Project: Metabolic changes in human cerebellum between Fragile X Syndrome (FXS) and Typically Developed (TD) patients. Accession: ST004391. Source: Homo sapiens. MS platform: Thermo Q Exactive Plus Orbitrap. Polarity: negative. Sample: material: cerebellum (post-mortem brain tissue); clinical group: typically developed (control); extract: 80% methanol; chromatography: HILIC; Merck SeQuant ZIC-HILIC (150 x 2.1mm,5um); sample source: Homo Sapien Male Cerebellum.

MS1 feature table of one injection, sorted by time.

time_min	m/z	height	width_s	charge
7.22	217.952	3.6e4	12	-
7.22	210.078	2.7e4	9	-
7.22	100.003	2.5e4	16	-
7.22	302.022	2.4e4	29	-
7.22	183.102	2.4e4	31	-
7.22	146.035	2.2e4	7	-
7.22	119.024	2.2e4	9	-
7.25	205.082	3.6e4	20	-
7.25	303.059	3.0e4	9	-
7.25	155.070	2.8e4	36	-
7.25	122.032	2.6e4	73	-
7.27	242.052	7.8e4	16	-
7.27	171.077	7.0e4	15	-
7.27	395.026	2.9e4	7	-
7.27	358.898	2.4e4	9	-
7.27	246.110	2.2e4	20	-
7.27	253.093	5.6e4	10	1
7.29	278.982	6.4e4	15	-
7.29	267.947	4.0e4	10	-
7.29	164.038	3.9e4	10	-
7.29	230.017	3.5e4	12	-
7.29	111.055	3.4e4	25	-
7.29	242.115	2.8e4	12	-
7.32	166.012	1.7e5	12	-
7.32	335.050	1.0e5	7	1
7.32	182.031	6.8e4	12	-
7.32	152.995	2.5e4	6	-
7.34	102.055	1.4e5	12	-
7.34	189.002	5.2e4	10	-
7.34	122.966	3.4e4	35	-
7.34	168.017	2.6e4	10	-
7.34	256.862	2.5e4	9	-
7.34	183.138	2.3e4	16	-
7.34	125.060	2.1e4	13	-
7.37	100.984	1.6e5	57	-
7.37	78.917	1.2e5	4	-
7.37	116.923	2.8e4	6	-
7.37	174.905	2.2e4	7	-
7.39	134.922	7.7e4	79	-
7.39	116.931	2.7e4	6	-
7.42	132.899	1.1e5	4	-
7.42	258.982	4.2e4	8	-
7.42	95.984	4.1e4	131	-
7.42	162.959	3.0e4	10	-
7.42	260.980	3.6e4	9	-
7.44	270.946	8.6e4	9	1
7.44	163.896	8.2e4	9	-
7.44	244.167	4.8e4	10	1
7.44	344.969	3.6e4	6	-
7.44	201.088	3.1e4	15	-
7.46	140.918	2.2e5	9	-
7.46	84.008	2.0e5	10	-
7.46	179.844	8.2e4	12	-
7.46	181.841	7.5e4	9	-
7.46	288.993	6.0e4	10	-
7.46	165.894	5.8e4	9	-
7.46	290.991	5.6e4	11	-
7.46	176.849	3.9e4	9	-
7.46	182.824	3.0e4	6	-
7.46	225.186	2.2e4	6	-
7.49	262.996	1.6e5	8	-
7.49	131.035	1.2e5	12	-
7.49	130.040	1.0e5	9	-
7.49	122.035	1.0e5	18	-
7.49	136.050	9.8e4	19	-
7.49	136.897	9.4e4	7	-
7.49	91.029	9.3e4	13	-
7.49	186.078	8.6e4	6	-
7.49	133.051	8.5e4	9	-
7.49	150.066	7.9e4	18	-
7.49	121.051	7.4e4	19	-
7.49	147.067	7.2e4	9	-
7.49	189.077	7.1e4	9	-
7.49	134.887	6.7e4	6	-
7.49	187.062	5.8e4	6	-
7.49	177.077	5.0e4	6	-
7.49	144.056	4.1e4	16	-
7.49	213.089	3.2e4	7	-
7.49	193.942	3.1e4	10	-
7.49	119.024	3.0e4	6	-
7.49	228.089	3.0e4	4	-
7.49	110.024	2.9e4	45	-
7.49	237.090	2.6e4	4	-
7.49	123.901	2.3e4	7	-
7.49	337.797	2.2e4	23	-
7.49	243.100	2.1e4	4	-
7.51	260.998	1.7e5	8	-
7.51	252.055	7.8e4	12	1
7.51	209.787	7.4e4	7	-
7.51	199.815	6.2e4	9	-
7.51	207.789	5.3e4	7	-
7.51	136.876	4.3e4	7	-
7.51	211.784	4.3e4	7	-
7.51	138.874	3.9e4	7	-
7.51	197.817	3.6e4	6	-
7.51	246.047	3.6e4	20	-
7.51	125.035	3.2e4	16	-
7.51	235.809	2.2e4	6	-
7.52	664.119	3.4e4	13	1
7.54	208.789	6.4e4	7	-
